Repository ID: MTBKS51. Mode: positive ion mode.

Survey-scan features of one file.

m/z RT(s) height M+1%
495.022 58 1.3e2 -
318.046 68 1.7e2 22
309.098 71 1.8e2 -
318.043 71 1.6e2 -
118.087 78 1.8e2 -
333.002 81 1.7e2 -
150.061 87 1.4e2 10
309.099 88 5.0e2 -
974.234 88 1.8e2 -
308.082 89 1.9e3 -
179.051 89 3.2e2 9
310.094 89 2.9e2 19
974.226 89 1.8e2 40
233.061 89 1.2e2 18
334.008 95 2.2e2 -
318.045 97 2.1e2 -
118.033 98 6.2e2 8
280.089 98 3.3e2 -
639.127 98 1.3e2 29
287.974 98 1.2e2 17
693.051 98 1.1e2 38
333.000 99 2.8e2 -
130.052 102 1.1e2 -
211.966 103 1.2e2 -
332.135 110 8.6e2 19
141.961 111 1.7e2 -
307.081 113 4.3e2 30
613.169 113 2.4e2 30
484.120 114 1.8e2 -
308.086 114 1.5e2 -
182.084 114 1.4e2 11
414.166 118 1.4e2 -
132.103 119 1.9e2 -
121.065 121 2.0e2 -
147.047 123 4.2e2 -
132.104 123 2.0e2 -
180.090 131 1.5e2 -
124.041 131 1.5e2 -
538.132 139 4.2e2 24
146.062 142 1.3e2 19
226.072 144 4.6e2 16
209.046 144 1.4e2 -
240.050 153 7.4e2 -
166.087 154 5.1e2 -
120.080 154 4.4e2 14
384.119 159 2.3e2 -
220.121 162 1.2e2 -
125.024 165 2.0e2 9
113.965 173 1.8e2 -
192.143 175 2.8e2 -
392.148 187 1.6e2 -
188.071 194 3.1e2 -
205.099 194 1.3e2 -
131.051 196 1.2e2 16
414.164 201 6.3e2 23
252.110 201 6.1e2 -
548.042 201 1.8e2 -
862.242 201 1.6e2 -
207.059 201 8.5e2 16
369.114 201 5.1e2 28
202.128 201 2.4e2 16
422.028 201 2.3e2 36
130.067 202 3.1e2 13
502.992 202 2.9e2 26
207.066 205 3.2e2 -
440.046 206 1.8e2 32
279.136 214 1.4e2 -
277.167 217 4.9e2 -
741.234 224 1.6e3 37
595.172 224 4.3e2 29
433.115 224 3.0e2 25
224.070 229 2.3e2 -
664.116 230 6.6e2 -
607.150 230 5.0e2 53
665.124 230 4.9e2 33
440.044 230 4.6e2 -
635.164 230 4.3e2 29
827.180 230 4.3e2 31
208.074 230 4.2e2 16
441.051 230 3.7e2 22
386.125 230 3.6e2 -
404.157 230 3.5e2 24
387.131 230 3.5e2 -
826.175 230 3.1e2 -
795.242 230 3.1e2 -
790.284 230 3.0e2 -
226.084 230 2.7e2 -
800.214 230 2.6e2 77
487.057 230 1.8e2 -
673.135 230 1.6e2 -
207.418 230 1.6e2 -
549.187 230 1.5e2 -
175.041 230 1.4e2 16
773.251 230 1.3e2 34
224.072 230 2.5e2 -
411.091 230 1.9e2 22
409.115 230 1.6e2 -
919.129 232 2.1e2 -
399.123 232 7.9e2 26
533.004 232 2.6e2 30
237.070 233 6.8e2 19
160.077 233 4.5e2 12
193.127 234 1.4e2 -
741.230 238 1.4e2 -
207.063 238 8.8e2 -
404.157 238 7.0e2 21
225.077 238 5.5e2 16
611.169 238 4.1e2 32
440.043 238 3.8e2 -
441.050 238 3.1e2 -
425.087 238 1.8e2 -
208.072 238 1.8e2 -
224.071 238 1.8e2 -
418.175 238 1.5e2 -
411.091 238 1.5e2 23
386.122 238 1.5e2 -
409.114 238 1.3e2 -
207.140 240 2.5e2 -
538.196 240 1.2e2 -
492.155 244 1.5e2 -
1343.381 249 1.2e2 73
595.170 255 2.6e3 32
648.087 255 1.8e2 44
433.116 256 4.1e2 29
449.112 258 1.3e2 -
236.183 260 5.4e2 -
399.125 267 3.8e2 23
160.078 268 4.4e2 14
237.072 268 4.1e2 -
799.352 268 1.4e2 50
130.068 268 1.3e2 -
207.141 273 1.5e2 -
579.175 276 2.0e3 30
433.115 276 1.1e3 27
632.093 276 1.2e2 43
454.057 287 1.4e2 -
436.184 288 9.1e2 25
441.140 288 6.5e2 25
472.071 288 6.2e2 50
155.072 288 3.6e2 15
450.202 288 3.0e2 20
257.105 288 2.7e2 -
457.116 288 2.3e2 -
123.045 288 1.7e2 6
443.120 288 1.6e2 -
394.028 293 1.2e2 -
1415.273 293 5.3e2 61
1045.218 293 3.9e2 47
323.079 293 2.7e2 17
207.053 294 1.6e3 -
1075.182 294 1.0e3 51
208.075 294 5.1e2 21
1074.177 294 4.0e2 -
341.088 294 3.9e2 21
698.202 294 3.7e2 40
207.417 294 2.7e2 -
703.153 294 1.9e2 -
207.483 294 1.7e2 -
679.156 294 1.5e2 63
681.173 294 1.3e2 -
1414.268 294 1.3e2 -
512.214 294 1.2e2 39
1079.175 294 1.2e2 44
647.132 294 1.4e3 32
340.079 294 8.5e2 -
735.095 294 7.6e2 37
705.135 294 2.6e2 37
175.040 294 2.6e2 -
225.079 294 2.2e2 -
517.141 294 1.4e2 -
325.059 295 2.1e2 -
392.046 295 2.0e2 -
350.014 295 1.7e2 -
207.057 298 1.3e3 -
735.096 298 6.7e2 -
734.089 298 4.3e2 -
698.205 298 1.4e2 -
379.051 298 1.3e2 -
358.116 299 5.4e2 23
435.028 299 4.2e2 -
395.009 299 3.1e2 27
436.031 299 2.2e2 27
365.051 299 1.4e2 -
575.184 326 3.9e2 34
465.101 326 1.2e2 -
369.121 344 1.6e2 -
398.171 354 3.5e2 25
532.047 354 2.1e2 27
138.129 354 1.2e2 9
451.083 355 3.2e2 30
202.129 355 1.2e2 -
186.960 396 1.2e2 -
130.969 397 1.5e2 -
186.959 407 1.1e2 7
158.964 412 3.0e2 -
130.969 485 1.4e2 -
130.969 495 1.1e2 -
387.183 535 8.9e2 28
404.213 535 1.3e2 30
418.228 536 2.3e2 28
